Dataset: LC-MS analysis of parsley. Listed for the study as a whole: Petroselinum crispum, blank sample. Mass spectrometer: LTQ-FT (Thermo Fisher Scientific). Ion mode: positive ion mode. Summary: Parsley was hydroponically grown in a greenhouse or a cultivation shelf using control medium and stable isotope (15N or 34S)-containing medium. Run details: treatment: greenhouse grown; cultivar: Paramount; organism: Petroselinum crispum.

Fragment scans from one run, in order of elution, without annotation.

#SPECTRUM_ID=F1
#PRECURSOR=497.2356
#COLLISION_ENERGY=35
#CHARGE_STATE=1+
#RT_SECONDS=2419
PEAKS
#1 164.950;18
#2 182.019;54
#3 187.107;30
#4 208.873;19
#5 296.061;35
#6 299.086;19
#7 314.117;100
#8 315.154;30
#9 316.212;41
#10 317.255;34
#11 332.245;83
#12 333.085;61
#13 335.244;29
#14 449.292;19
#15 460.178;20
#16 461.231;19
#17 478.287;30
#18 479.314;83

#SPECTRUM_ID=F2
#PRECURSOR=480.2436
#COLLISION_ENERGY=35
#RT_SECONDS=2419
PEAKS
#1 147.078;4
#2 258.194;4
#3 258.977;9
#4 294.825;21
#5 300.233;4
#6 305.295;4
#7 311.060;4
#8 318.130;12
#9 359.248;15
#10 367.136;27
#11 375.234;6
#12 380.246;11
#13 408.300;7
#14 423.250;9
#15 435.869;5
#16 437.239;17
#17 462.186;100
#18 463.379;53

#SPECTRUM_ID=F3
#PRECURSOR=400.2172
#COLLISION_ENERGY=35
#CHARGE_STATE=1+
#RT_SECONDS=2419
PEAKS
#1 150.075;12
#2 190.049;14
#3 191.928;9
#4 259.011;9
#5 284.099;19
#6 292.990;13
#7 307.091;17
#8 310.109;11
#9 328.227;13
#10 338.291;15
#11 340.070;14
#12 352.298;11
#13 356.295;11
#14 366.897;25
#15 368.226;20
#16 381.925;86
#17 385.019;53
#18 390.802;100

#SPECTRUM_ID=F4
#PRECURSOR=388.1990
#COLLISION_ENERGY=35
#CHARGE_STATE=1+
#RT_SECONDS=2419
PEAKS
#1 149.194;16
#2 161.808;13
#3 178.211;16
#4 190.033;13
#5 191.807;26
#6 206.254;21
#7 242.245;18
#8 285.036;14
#9 341.399;20
#10 343.253;13
#11 347.095;50
#12 356.171;13
#13 357.001;25
#14 360.396;61
#15 361.160;19
#16 370.243;100
#17 371.259;66
#18 375.323;20

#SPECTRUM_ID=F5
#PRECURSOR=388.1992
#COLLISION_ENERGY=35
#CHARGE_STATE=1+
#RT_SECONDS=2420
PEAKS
#1 149.036;13
#2 167.137;29
#3 190.121;23
#4 208.182;36
#5 218.249;35
#6 225.956;30
#7 279.082;22
#8 298.232;15
#9 327.698;45
#10 329.189;45
#11 344.310;17
#12 346.058;26
#13 352.977;17
#14 359.295;14
#15 360.225;43
#16 370.098;100
#17 371.131;35
#18 379.690;38

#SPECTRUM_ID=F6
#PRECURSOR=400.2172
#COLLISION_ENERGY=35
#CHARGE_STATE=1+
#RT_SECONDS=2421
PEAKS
#1 122.975;46
#2 154.081;24
#3 168.160;23
#4 208.075;54
#5 244.959;27
#6 260.050;29
#7 262.198;35
#8 266.101;30
#9 268.246;25
#10 279.143;27
#11 279.929;28
#12 343.135;22
#13 354.197;59
#14 354.858;28
#15 364.368;80
#16 382.246;100
#17 385.451;40
#18 391.782;60

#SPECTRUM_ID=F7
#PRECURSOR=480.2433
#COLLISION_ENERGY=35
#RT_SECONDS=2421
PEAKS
#1 169.040;4
#2 258.824;8
#3 294.957;10
#4 299.347;5
#5 300.284;5
#6 318.124;4
#7 359.156;5
#8 367.049;17
#9 374.961;5
#10 380.239;7
#11 407.456;4
#12 408.388;6
#13 419.187;5
#14 423.275;7
#15 437.468;16
#16 444.298;10
#17 462.212;100
#18 463.214;48

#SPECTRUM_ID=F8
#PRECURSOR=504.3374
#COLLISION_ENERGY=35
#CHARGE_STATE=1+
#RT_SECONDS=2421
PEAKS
#1 177.057;4
#2 221.133;2
#3 265.135;3
#4 309.138;3
#5 327.263;1
#6 353.074;3
#7 371.327;4
#8 415.187;4
#9 441.049;1
#10 459.181;100

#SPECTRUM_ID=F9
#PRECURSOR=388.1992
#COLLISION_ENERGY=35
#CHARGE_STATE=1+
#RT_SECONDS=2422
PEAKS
#1 198.883;9
#2 226.135;27
#3 238.891;8
#4 244.967;7
#5 283.243;12
#6 292.069;8
#7 297.295;7
#8 298.983;13
#9 301.122;17
#10 302.961;19
#11 325.297;43
#12 329.117;8
#13 342.148;20
#14 344.127;18
#15 356.889;20
#16 363.835;9
#17 370.158;25
#18 371.232;100

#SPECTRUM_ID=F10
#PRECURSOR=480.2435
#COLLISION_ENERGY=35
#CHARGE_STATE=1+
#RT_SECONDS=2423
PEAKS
#1 259.189;6
#2 294.947;18
#3 299.286;7
#4 300.366;6
#5 304.198;5
#6 318.110;8
#7 358.962;7
#8 367.171;23
#9 380.171;12
#10 408.293;7
#11 419.221;8
#12 423.243;28
#13 429.701;9
#14 437.393;20
#15 448.290;5
#16 461.260;8
#17 462.280;100
#18 463.281;56

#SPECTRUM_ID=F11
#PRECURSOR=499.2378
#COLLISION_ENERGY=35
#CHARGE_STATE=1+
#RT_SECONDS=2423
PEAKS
#1 182.061;5
#2 183.127;1
#3 231.038;1
#4 246.858;1
#5 307.235;1
#6 318.969;6
#7 333.306;2
#8 335.174;6
#9 337.148;4
#10 350.957;2
#11 412.217;4
#12 441.292;3
#13 448.300;2
#14 454.340;3
#15 455.130;2
#16 463.137;4
#17 481.255;100
#18 490.046;4

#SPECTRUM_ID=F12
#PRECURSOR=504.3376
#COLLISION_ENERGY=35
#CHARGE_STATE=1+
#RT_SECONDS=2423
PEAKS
#1 177.068;3
#2 220.976;3
#3 265.126;2
#4 309.163;2
#5 327.286;1
#6 353.181;2
#7 371.277;3
#8 375.110;1
#9 415.153;3
#10 441.178;1
#11 459.215;100

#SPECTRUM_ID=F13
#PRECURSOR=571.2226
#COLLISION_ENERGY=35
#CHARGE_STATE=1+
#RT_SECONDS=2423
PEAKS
#1 229.997;13
#2 230.916;14
#3 249.104;28
#4 372.944;16
#5 376.964;35
#6 388.751;16
#7 395.039;18
#8 406.723;44
#9 409.260;19
#10 424.263;22
#11 424.994;52
#12 431.270;14
#13 449.145;84
#14 450.221;100
#15 527.314;17
#16 534.747;15
#17 552.253;21
#18 553.202;63

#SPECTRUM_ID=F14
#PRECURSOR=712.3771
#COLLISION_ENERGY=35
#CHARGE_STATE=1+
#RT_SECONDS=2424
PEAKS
#1 234.960;7
#2 279.031;5
#3 322.988;5
#4 455.051;7
#5 497.122;100
#6 623.005;2
#7 658.437;5
#8 659.073;12

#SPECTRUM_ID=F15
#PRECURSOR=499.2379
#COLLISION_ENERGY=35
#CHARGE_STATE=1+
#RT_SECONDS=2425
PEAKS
#1 181.994;2
#2 192.911;1
#3 319.126;5
#4 333.304;1
#5 335.231;4
#6 337.204;4
#7 367.253;3
#8 412.262;8
#9 439.189;1
#10 441.468;1
#11 455.225;2
#12 463.077;3
#13 481.222;100
#14 489.880;1

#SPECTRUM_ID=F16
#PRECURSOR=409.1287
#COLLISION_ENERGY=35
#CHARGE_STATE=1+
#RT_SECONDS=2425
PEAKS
#1 391.162;100

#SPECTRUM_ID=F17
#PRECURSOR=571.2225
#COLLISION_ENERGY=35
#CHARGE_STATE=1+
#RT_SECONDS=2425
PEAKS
#1 231.035;14
#2 248.939;16
#3 377.066;18
#4 388.941;16
#5 395.132;14
#6 407.306;8
#7 424.452;29
#8 425.114;26
#9 431.305;8
#10 432.366;12
#11 449.273;78
#12 450.272;100
#13 466.928;8
#14 525.220;8
#15 526.939;11
#16 535.206;23
#17 552.673;34
#18 553.327;21

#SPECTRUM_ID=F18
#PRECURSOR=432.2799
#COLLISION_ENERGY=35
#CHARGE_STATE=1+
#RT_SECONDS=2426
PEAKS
#1 341.187;4
#2 367.191;3
#3 378.908;1
#4 415.124;100

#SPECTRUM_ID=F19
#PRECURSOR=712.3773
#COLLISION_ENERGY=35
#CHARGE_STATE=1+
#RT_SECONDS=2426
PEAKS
#1 235.028;7
#2 279.014;4
#3 323.044;5
#4 367.181;1
#5 411.061;1
#6 455.014;7
#7 497.062;100
#8 623.330;3
#9 658.137;2
#10 658.930;14
#11 694.128;1

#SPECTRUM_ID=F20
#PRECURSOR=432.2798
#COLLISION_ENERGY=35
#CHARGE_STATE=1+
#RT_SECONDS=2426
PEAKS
#1 341.158;5
#2 367.297;1
#3 415.117;100

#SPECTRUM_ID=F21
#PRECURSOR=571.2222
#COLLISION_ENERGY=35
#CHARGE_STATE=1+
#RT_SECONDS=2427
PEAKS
#1 230.835;13
#2 248.925;12
#3 342.864;8
#4 364.158;10
#5 376.807;28
#6 388.959;17
#7 394.835;24
#8 405.854;12
#9 406.937;32
#10 424.693;24
#11 431.140;11
#12 449.274;90
#13 450.270;100
#14 490.864;8
#15 527.210;11
#16 535.155;29
#17 552.045;19
#18 553.189;79

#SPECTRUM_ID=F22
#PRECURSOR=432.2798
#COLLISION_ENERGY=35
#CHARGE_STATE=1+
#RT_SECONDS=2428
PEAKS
#1 341.262;5
#2 415.111;100

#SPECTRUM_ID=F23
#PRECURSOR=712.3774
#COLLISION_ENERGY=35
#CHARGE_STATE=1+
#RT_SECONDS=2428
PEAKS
#1 234.969;8
#2 279.026;4
#3 322.915;4
#4 367.093;1
#5 455.104;6
#6 497.057;100
#7 623.096;3
#8 658.167;1
#9 658.978;13

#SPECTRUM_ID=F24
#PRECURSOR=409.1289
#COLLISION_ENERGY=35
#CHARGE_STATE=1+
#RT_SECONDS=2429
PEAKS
#1 391.151;100

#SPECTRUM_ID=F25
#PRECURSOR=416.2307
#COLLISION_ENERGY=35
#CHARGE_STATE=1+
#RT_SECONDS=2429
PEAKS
#1 133.053;1
#2 147.134;1
#3 247.108;2
#4 260.293;2
#5 296.157;1
#6 334.972;100
#7 341.190;2
#8 342.342;2
#9 352.282;6
#10 352.969;24
#11 381.215;2
#12 397.272;1
#13 398.336;5
#14 399.237;12

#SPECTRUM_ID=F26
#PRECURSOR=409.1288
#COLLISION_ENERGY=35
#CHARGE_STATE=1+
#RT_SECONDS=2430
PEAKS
#1 391.194;100

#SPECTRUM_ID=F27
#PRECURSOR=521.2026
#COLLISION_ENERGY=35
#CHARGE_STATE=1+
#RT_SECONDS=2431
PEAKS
#1 163.035;32
#2 207.045;5
#3 250.990;8
#4 273.255;10
#5 295.108;5
#6 323.171;9
#7 335.150;9
#8 340.919;5
#9 345.180;100
#10 358.669;20
#11 359.294;21
#12 401.437;5
#13 407.257;28
#14 432.121;9
#15 478.487;7
#16 503.205;31
#17 504.227;8
#18 513.026;7

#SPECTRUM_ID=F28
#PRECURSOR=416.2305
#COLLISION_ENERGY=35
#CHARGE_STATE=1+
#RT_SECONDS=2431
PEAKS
#1 129.064;18
#2 146.975;29
#3 197.139;21
#4 242.178;48
#5 288.742;35
#6 321.989;40
#7 342.258;24
#8 352.169;18
#9 354.193;23
#10 356.302;45
#11 361.253;55
#12 368.196;33
#13 372.310;35
#14 379.296;21
#15 389.091;20
#16 397.384;36
#17 398.140;100
#18 401.938;30

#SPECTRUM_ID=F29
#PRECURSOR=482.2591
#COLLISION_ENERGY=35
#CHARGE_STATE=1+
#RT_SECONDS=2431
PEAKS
#1 153.041;7
#2 171.034;49
#3 316.013;6
#4 320.209;12
#5 331.140;25
#6 333.047;8
#7 401.098;17
#8 420.146;6
#9 424.222;51
#10 425.165;14
#11 428.266;10
#12 436.400;10
#13 445.165;6
#14 446.426;19
#15 464.155;100
#16 465.124;8
#17 467.968;6
#18 473.186;12

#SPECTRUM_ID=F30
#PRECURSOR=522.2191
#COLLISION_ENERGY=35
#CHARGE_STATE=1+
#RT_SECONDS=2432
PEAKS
#1 153.085;9
#2 162.957;12
#3 181.012;100
#4 307.150;9
#5 314.865;12
#6 325.014;44
#7 333.145;90
#8 335.164;14
#9 342.179;10
#10 343.033;25
#11 345.218;14
#12 346.182;14
#13 360.180;15
#14 406.210;8
#15 407.316;50
#16 478.268;7
#17 503.586;19
#18 504.328;41

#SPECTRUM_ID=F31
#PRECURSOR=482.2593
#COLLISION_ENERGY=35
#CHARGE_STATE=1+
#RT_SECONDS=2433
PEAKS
#1 171.033;67
#2 303.150;9
#3 320.014;9
#4 330.962;19
#5 332.356;17
#6 367.336;11
#7 401.146;17
#8 417.899;7
#9 423.244;9
#10 424.275;57
#11 425.253;26
#12 428.176;6
#13 429.216;6
#14 446.131;8
#15 447.078;13
#16 449.691;9
#17 463.471;7
#18 464.270;100

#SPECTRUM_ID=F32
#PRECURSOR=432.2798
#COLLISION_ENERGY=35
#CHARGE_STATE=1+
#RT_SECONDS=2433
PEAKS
#1 271.097;1
#2 341.334;2
#3 342.255;6
#4 415.340;33
#5 416.301;100

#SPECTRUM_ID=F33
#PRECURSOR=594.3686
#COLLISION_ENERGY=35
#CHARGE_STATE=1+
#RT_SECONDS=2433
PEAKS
#1 309.183;1
#2 485.024;1
#3 503.297;1
#4 541.035;3
#5 559.252;2
#6 577.263;100

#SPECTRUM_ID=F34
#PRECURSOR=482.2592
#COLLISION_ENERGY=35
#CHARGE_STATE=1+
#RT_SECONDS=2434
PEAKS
#1 153.027;15
#2 171.003;55
#3 213.123;5
#4 302.179;9
#5 303.181;9
#6 320.219;16
#7 331.048;10
#8 332.211;9
#9 332.907;8
#10 341.237;4
#11 401.248;17
#12 424.307;38
#13 425.289;14
#14 436.219;4
#15 446.183;16
#16 446.976;9
#17 464.116;100
#18 466.242;9

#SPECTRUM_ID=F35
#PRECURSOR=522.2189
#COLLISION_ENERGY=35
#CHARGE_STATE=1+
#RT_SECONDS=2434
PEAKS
#1 152.973;5
#2 163.008;11
#3 164.005;5
#4 181.056;100
#5 307.319;4
#6 315.076;7
#7 325.122;22
#8 333.194;50
#9 343.100;20
#10 345.297;8
#11 360.141;4
#12 389.345;5
#13 406.208;5
#14 407.267;25
#15 478.268;5
#16 486.355;5
#17 503.024;6
#18 504.233;30

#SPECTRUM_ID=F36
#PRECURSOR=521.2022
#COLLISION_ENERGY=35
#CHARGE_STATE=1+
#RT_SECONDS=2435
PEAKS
#1 163.016;100
#2 230.078;9
#3 251.097;19
#4 273.178;25
#5 315.126;15
#6 323.041;16
#7 335.225;22
#8 341.115;22
#9 344.701;16
#10 345.354;53
#11 359.234;21
#12 389.205;15
#13 407.351;35
#14 449.213;8
#15 477.186;9
#16 485.009;22
#17 503.137;88
#18 504.314;20

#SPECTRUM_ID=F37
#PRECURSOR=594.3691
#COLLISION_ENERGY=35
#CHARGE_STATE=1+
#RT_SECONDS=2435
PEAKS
#1 309.136;2
#2 485.149;1
#3 503.221;1
#4 541.083;2
#5 559.175;2
#6 577.208;100

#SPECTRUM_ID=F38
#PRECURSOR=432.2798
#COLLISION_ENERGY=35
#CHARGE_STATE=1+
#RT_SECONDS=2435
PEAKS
#1 270.991;1
#2 341.153;1
#3 342.206;5
#4 368.250;1
#5 379.200;1
#6 415.428;22
#7 416.207;100

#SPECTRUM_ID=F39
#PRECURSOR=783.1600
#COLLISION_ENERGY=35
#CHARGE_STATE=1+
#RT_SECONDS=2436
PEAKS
#1 287.062;24
#2 329.076;5
#3 395.080;1
#4 449.261;2
#5 499.159;1
#6 517.125;7
#7 535.070;100
#8 559.147;4
#9 577.025;4
#10 747.142;1
#11 765.057;3

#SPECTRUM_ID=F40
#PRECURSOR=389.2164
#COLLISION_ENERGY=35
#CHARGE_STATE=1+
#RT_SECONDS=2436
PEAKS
#1 126.966;7
#2 135.044;7
#3 149.033;6
#4 185.227;8
#5 191.086;15
#6 194.089;26
#7 227.075;22
#8 284.857;8
#9 301.202;10
#10 309.279;6
#11 315.362;11
#12 327.266;57
#13 328.992;18
#14 343.157;58
#15 344.945;11
#16 357.187;7
#17 371.193;100
#18 372.131;11

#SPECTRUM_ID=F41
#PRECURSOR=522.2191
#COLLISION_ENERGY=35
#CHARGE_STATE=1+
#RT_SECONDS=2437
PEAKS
#1 162.981;7
#2 163.990;4
#3 181.008;100
#4 251.081;3
#5 289.184;4
#6 315.013;3
#7 324.954;34
#8 333.125;45
#9 335.108;7
#10 342.319;7
#11 342.984;19
#12 345.117;5
#13 358.984;3
#14 389.204;4
#15 406.334;4
#16 407.248;35
#17 504.243;35
#18 505.219;3

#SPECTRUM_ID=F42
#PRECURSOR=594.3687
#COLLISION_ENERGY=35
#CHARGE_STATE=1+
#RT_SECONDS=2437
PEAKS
#1 309.088;3
#2 397.067;1
#3 430.090;1
#4 485.033;2
#5 503.248;2
#6 540.978;4
#7 559.234;2
#8 576.684;9
#9 577.335;100

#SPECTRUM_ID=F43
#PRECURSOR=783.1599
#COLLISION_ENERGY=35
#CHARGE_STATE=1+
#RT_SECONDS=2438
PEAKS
#1 287.040;27
#2 311.166;1
#3 329.080;6
#4 395.172;1
#5 449.057;2
#6 499.193;1
#7 517.094;7
#8 535.065;100
#9 559.096;3
#10 577.130;4
#11 747.080;2
#12 764.523;1
#13 765.248;3

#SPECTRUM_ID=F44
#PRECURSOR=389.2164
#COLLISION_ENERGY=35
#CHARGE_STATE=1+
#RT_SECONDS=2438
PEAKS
#1 188.950;24
#2 194.123;35
#3 209.038;64
#4 218.082;12
#5 222.191;12
#6 285.100;13
#7 286.315;17
#8 316.813;15
#9 327.347;63
#10 329.157;34
#11 330.985;18
#12 343.074;54
#13 345.166;22
#14 353.192;21
#15 357.054;28
#16 359.273;14
#17 361.178;12
#18 371.154;100

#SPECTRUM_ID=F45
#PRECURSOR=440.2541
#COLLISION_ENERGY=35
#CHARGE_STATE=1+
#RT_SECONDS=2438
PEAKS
#1 146.933;17
#2 155.110;1
#3 204.047;100
#4 220.177;6
#5 237.079;1
#6 275.256;2
#7 276.249;3
#8 277.242;3
#9 294.235;53
#10 319.236;1
#11 320.256;2
#12 422.318;13
#13 423.306;26

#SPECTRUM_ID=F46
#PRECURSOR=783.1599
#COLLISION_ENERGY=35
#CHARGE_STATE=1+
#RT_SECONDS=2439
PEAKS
#1 287.164;28
#2 288.064;20
#3 329.152;7
#4 330.186;6
#5 395.173;2
#6 396.162;2
#7 450.241;2
#8 500.134;2
#9 517.163;4
#10 518.123;11
#11 535.253;60
#12 536.190;100
#13 559.312;2
#14 560.189;6
#15 577.091;2
#16 578.114;9
#17 748.086;5
#18 766.236;10

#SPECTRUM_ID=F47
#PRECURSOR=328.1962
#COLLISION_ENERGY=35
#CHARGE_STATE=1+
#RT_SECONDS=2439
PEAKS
#1 264.971;3
#2 311.036;100

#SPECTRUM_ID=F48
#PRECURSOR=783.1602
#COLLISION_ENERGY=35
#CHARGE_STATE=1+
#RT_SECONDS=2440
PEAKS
#1 287.170;28
#2 329.047;5
#3 449.072;2
#4 499.185;1
#5 517.176;6
#6 535.120;100
#7 559.174;3
#8 577.136;4
#9 747.048;2
#10 765.176;4

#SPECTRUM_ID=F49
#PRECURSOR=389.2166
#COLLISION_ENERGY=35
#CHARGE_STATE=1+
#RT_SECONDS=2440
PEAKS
#1 174.866;11
#2 181.050;13
#3 189.153;12
#4 191.114;11
#5 194.006;33
#6 209.126;47
#7 222.076;15
#8 231.238;20
#9 284.910;15
#10 317.046;13
#11 326.312;13
#12 327.156;33
#13 328.881;22
#14 339.109;16
#15 343.336;59
#16 345.193;37
#17 368.079;28
#18 371.216;100

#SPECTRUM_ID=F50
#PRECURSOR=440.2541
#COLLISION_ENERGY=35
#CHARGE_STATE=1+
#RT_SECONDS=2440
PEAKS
#1 146.949;19
#2 155.191;1
#3 204.093;100
#4 206.131;1
#5 220.105;7
#6 275.209;2
#7 276.219;3
#8 277.272;4
#9 294.238;55
#10 319.317;2
#11 320.296;2
#12 422.309;12
#13 423.406;26

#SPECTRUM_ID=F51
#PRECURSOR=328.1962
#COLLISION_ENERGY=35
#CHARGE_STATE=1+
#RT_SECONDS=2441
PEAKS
#1 265.053;3
#2 311.143;100

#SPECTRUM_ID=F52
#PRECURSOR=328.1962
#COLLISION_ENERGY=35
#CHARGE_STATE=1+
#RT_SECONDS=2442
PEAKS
#1 265.078;3
#2 311.081;100

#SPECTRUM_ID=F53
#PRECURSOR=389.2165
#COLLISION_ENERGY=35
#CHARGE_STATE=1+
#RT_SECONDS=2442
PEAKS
#1 189.067;7
#2 191.936;8
#3 283.933;21
#4 286.345;8
#5 302.133;14
#6 309.960;8
#7 318.899;34
#8 327.138;9
#9 328.186;15
#10 331.259;10
#11 336.959;20
#12 344.376;12
#13 345.339;15
#14 346.294;14
#15 355.228;9
#16 371.977;100
#17 375.218;7
#18 381.083;13

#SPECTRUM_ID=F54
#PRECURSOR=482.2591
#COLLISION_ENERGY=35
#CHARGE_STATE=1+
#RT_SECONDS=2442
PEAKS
#1 163.041;2
#2 170.967;5
#3 172.016;5
#4 217.166;2
#5 303.179;3
#6 304.167;5
#7 321.099;5
#8 332.847;2
#9 339.054;2
#10 391.075;3
#11 402.163;3
#12 411.997;2
#13 425.139;5
#14 427.172;3
#15 442.013;2
#16 447.119;31
#17 451.454;2
#18 465.163;100

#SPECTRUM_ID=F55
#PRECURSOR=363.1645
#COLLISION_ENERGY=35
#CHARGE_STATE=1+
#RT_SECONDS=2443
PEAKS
#1 109.016;3
#2 148.924;3
#3 165.020;3
#4 183.020;30
#5 188.988;4
#6 200.853;20
#7 258.799;4
#8 273.062;3
#9 302.832;7
#10 305.030;13
#11 307.112;3
#12 317.220;15
#13 327.264;3
#14 331.033;3
#15 335.220;4
#16 345.122;100
#17 346.091;3
#18 348.275;3

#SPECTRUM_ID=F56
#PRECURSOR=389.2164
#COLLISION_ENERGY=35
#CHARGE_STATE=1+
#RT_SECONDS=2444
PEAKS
#1 148.170;9
#2 183.999;8
#3 209.111;11
#4 210.112;27
#5 229.105;12
#6 250.241;11
#7 255.938;11
#8 269.331;22
#9 301.066;6
#10 303.977;13
#11 309.228;13
#12 318.345;7
#13 319.383;9
#14 332.325;8
#15 337.146;8
#16 358.195;19
#17 362.340;19
#18 372.125;100

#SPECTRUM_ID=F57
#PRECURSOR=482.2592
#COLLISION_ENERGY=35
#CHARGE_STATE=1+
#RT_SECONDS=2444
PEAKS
#1 171.065;4
#2 171.981;3
#3 174.867;2
#4 204.903;2
#5 217.127;2
#6 285.244;4
#7 303.195;6
#8 304.236;3
#9 315.254;3
#10 321.062;8
#11 378.409;3
#12 391.213;4
#13 424.982;4
#14 429.027;2
#15 446.548;3
#16 447.237;23
#17 465.155;100
#18 466.050;2

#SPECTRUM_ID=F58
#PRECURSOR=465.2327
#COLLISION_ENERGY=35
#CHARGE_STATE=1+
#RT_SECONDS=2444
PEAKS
#1 285.250;8
#2 286.282;6
#3 301.187;7
#4 303.189;41
#5 329.262;7
#6 345.281;12
#7 399.248;8
#8 406.454;36
#9 407.260;54
#10 408.297;9
#11 419.084;11
#12 429.166;13
#13 433.174;6
#14 434.242;6
#15 437.268;8
#16 447.156;100
#17 448.077;18
#18 456.151;14

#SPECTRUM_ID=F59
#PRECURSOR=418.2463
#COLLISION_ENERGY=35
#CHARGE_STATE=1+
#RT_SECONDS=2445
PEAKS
#1 146.910;1
#2 256.207;5
#3 365.160;100
#4 381.926;3
#5 382.777;7
#6 386.783;1
#7 400.170;3
#8 400.792;1

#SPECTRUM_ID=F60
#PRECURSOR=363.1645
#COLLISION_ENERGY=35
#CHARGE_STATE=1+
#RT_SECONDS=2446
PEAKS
#1 136.979;5
#2 182.971;24
#3 201.099;14
#4 211.185;2
#5 221.822;2
#6 237.152;3
#7 274.937;3
#8 305.134;5
#9 317.337;8
#10 319.190;3
#11 321.262;3
#12 327.272;8
#13 335.034;4
#14 335.971;2
#15 345.056;100
#16 345.807;12
#17 348.260;2
#18 353.921;4

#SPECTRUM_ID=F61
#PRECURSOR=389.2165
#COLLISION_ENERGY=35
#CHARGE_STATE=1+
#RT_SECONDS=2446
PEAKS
#1 168.114;16
#2 218.910;12
#3 271.108;12
#4 285.854;11
#5 304.353;23
#6 319.392;18
#7 326.336;26
#8 329.927;20
#9 333.169;19
#10 334.187;12
#11 340.296;18
#12 344.421;19
#13 346.331;24
#14 348.250;23
#15 354.374;28
#16 372.234;100
#17 372.894;30
#18 381.803;48

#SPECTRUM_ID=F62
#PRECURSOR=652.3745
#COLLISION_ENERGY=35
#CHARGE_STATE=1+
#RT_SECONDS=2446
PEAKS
#1 221.021;2
#2 265.105;2
#3 309.157;3
#4 322.881;1
#5 341.164;1
#6 353.098;1
#7 385.247;3
#8 429.243;3
#9 454.984;1
#10 473.187;100

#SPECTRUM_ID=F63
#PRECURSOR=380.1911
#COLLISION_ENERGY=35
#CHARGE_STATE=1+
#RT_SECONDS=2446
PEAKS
#1 171.984;20
#2 190.939;7
#3 240.267;11
#4 253.030;18
#5 285.185;12
#6 290.203;7
#7 293.333;11
#8 308.138;10
#9 319.006;24
#10 319.911;66
#11 332.325;8
#12 338.210;81
#13 339.412;8
#14 343.925;20
#15 352.426;32
#16 353.361;21
#17 362.343;100
#18 366.295;14

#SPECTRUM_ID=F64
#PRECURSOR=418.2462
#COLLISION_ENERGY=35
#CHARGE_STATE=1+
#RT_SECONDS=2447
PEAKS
#1 365.068;100
#2 382.320;5
#3 383.023;4

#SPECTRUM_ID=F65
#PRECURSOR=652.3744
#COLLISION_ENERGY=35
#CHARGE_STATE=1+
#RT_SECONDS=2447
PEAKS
#1 221.066;1
#2 265.101;2
#3 278.782;1
#4 309.061;3
#5 323.056;1
#6 353.227;1
#7 385.166;3
#8 429.183;3
#9 473.181;100

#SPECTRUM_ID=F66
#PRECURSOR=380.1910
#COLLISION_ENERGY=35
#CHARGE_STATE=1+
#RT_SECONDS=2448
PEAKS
#1 206.120;7
#2 217.224;13
#3 265.096;7
#4 267.914;12
#5 276.036;7
#6 292.030;9
#7 299.098;7
#8 318.847;6
#9 320.243;43
#10 322.075;6
#11 336.709;13
#12 338.254;100
#13 339.404;16
#14 348.239;29
#15 362.204;62
#16 363.111;11
#17 365.138;13
#18 371.306;25

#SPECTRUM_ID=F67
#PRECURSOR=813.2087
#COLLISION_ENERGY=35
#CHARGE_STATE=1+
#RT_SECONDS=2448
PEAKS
#1 271.053;77
#2 287.114;1
#3 433.083;93
#4 475.189;2
#5 519.196;11
#6 565.144;7
#7 594.558;1
#8 595.237;11
#9 637.175;9
#10 651.186;8
#11 663.176;2
#12 681.082;100
#13 727.109;14
#14 769.035;2
#15 795.135;3

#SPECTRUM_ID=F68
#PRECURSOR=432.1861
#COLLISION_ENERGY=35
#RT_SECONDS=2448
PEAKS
#1 125.105;22
#2 262.207;11
#3 284.161;12
#4 285.998;8
#5 299.364;7
#6 300.129;10
#7 342.236;12
#8 346.132;8
#9 371.204;53
#10 379.119;20
#11 386.100;10
#12 387.284;17
#13 402.135;28
#14 415.039;100

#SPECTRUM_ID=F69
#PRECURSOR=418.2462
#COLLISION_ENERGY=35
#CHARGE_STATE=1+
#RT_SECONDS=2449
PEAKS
#1 365.076;100
#2 381.735;1
#3 382.677;8

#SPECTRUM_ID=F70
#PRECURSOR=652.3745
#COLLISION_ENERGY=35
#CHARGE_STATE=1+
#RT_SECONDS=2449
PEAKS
#1 221.079;2
#2 265.090;2
#3 278.978;1
#4 309.140;3
#5 322.917;1
#6 353.198;1
#7 385.129;3
#8 429.255;2
#9 473.151;100

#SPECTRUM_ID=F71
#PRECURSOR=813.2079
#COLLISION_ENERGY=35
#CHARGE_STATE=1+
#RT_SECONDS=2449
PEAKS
#1 271.078;77
#2 287.138;1
#3 433.120;97
#4 475.201;2
#5 519.066;11
#6 565.262;5
#7 595.142;11
#8 637.153;8
#9 651.162;6
#10 663.241;3
#11 681.141;100
#12 727.110;10
#13 769.100;3
#14 795.275;3

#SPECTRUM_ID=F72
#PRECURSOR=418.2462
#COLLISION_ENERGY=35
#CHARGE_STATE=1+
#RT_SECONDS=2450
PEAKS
#1 257.071;2
#2 298.251;2
#3 330.011;3
#4 366.054;100
#5 366.696;2
#6 383.329;10
#7 384.109;3
#8 401.210;6
#9 401.910;1

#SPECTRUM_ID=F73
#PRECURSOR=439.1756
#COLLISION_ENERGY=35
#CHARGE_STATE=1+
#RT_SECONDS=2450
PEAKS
#1 254.126;1
#2 289.268;3
#3 290.229;2
#4 291.221;1
#5 379.691;1
#6 395.277;1
#7 396.216;1
#8 403.116;2
#9 421.194;100

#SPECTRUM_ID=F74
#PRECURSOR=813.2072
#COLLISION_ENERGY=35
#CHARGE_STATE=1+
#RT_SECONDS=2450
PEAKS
#1 271.070;82
#2 313.111;1
#3 433.148;95
#4 475.074;2
#5 501.178;1
#6 519.177;10
#7 565.177;6
#8 595.119;13
#9 637.239;7
#10 651.090;7
#11 663.022;3
#12 681.096;100
#13 726.603;2
#14 727.215;12
#15 769.225;2
#16 795.019;3
